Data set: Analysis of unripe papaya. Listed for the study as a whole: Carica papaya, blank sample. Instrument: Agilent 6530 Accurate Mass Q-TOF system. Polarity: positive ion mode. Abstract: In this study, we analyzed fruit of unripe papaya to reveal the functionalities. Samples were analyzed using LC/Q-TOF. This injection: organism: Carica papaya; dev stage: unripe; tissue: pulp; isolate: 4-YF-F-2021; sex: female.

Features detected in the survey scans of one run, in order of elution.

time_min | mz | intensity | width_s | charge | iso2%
11.51 | 140.955 | 1.3e3 | 5 | - | -
11.53 | 128.027 | 1.4e3 | 10 | - | -
11.53 | 129.022 | 1.4e3 | 7 | - | -
11.54 | 128.024 | 1.7e3 | 2 | - | -
11.55 | 151.947 | 2.0e3 | 2 | - | -
11.55 | 128.950 | 1.5e3 | 2 | - | -
11.56 | 133.067 | 1.5e3 | 25 | - | -
11.56 | 143.003 | 2.5e3 | 3 | - | -
11.57 | 182.978 | 1.8e3 | 5 | - | -
11.57 | 152.036 | 1.5e3 | 8 | - | -
11.58 | 116.054 | 1.3e3 | 10 | - | -
11.58 | 168.053 | 3.7e3 | 1 | - | -
11.60 | 158.003 | 1.9e3 | 3 | - | -
11.61 | 175.976 | 1.5e3 | 25 | - | -
11.61 | 168.049 | 3.7e3 | 2 | - | -
11.63 | 128.952 | 1.6e3 | 37 | - | -
11.64 | 152.037 | 1.5e3 | 7 | - | -
11.65 | 153.032 | 1.3e3 | 6 | - | -
11.66 | 182.980 | 1.9e3 | 8 | - | -
11.67 | 185.063 | 1.3e3 | 8 | - | -
11.68 | 143.001 | 2.9e3 | 13 | - | -
11.68 | 149.953 | 3.5e3 | 29 | - | -
11.68 | 116.052 | 1.5e3 | 4 | - | -
11.69 | 151.949 | 2.2e3 | 15 | - | -
11.70 | 232.979 | 1.7e3 | 8 | - | -
11.75 | 133.067 | 1.5e3 | 7 | - | -
11.75 | 153.035 | 1.3e3 | 3 | - | -
11.76 | 128.027 | 1.5e3 | 2 | - | -
11.77 | 232.980 | 1.7e3 | 8 | - | -
11.77 | 130.966 | 1.8e3 | 19 | - | -
11.78 | 122.962 | 1.6e3 | 4 | - | -
11.79 | 130.966 | 1.8e3 | 32 | - | -
11.80 | 116.053 | 1.4e3 | 6 | - | -
11.82 | 153.951 | 1.8e3 | 4 | - | -
11.84 | 143.001 | 2.9e3 | 32 | - | -
11.86 | 129.022 | 1.5e3 | 22 | - | -
11.88 | 140.956 | 1.5e3 | 3 | - | -
11.91 | 158.001 | 2.3e3 | 27 | - | -
11.92 | 133.067 | 1.7e3 | 20 | - | -
11.92 | 153.033 | 1.4e3 | 15 | - | -
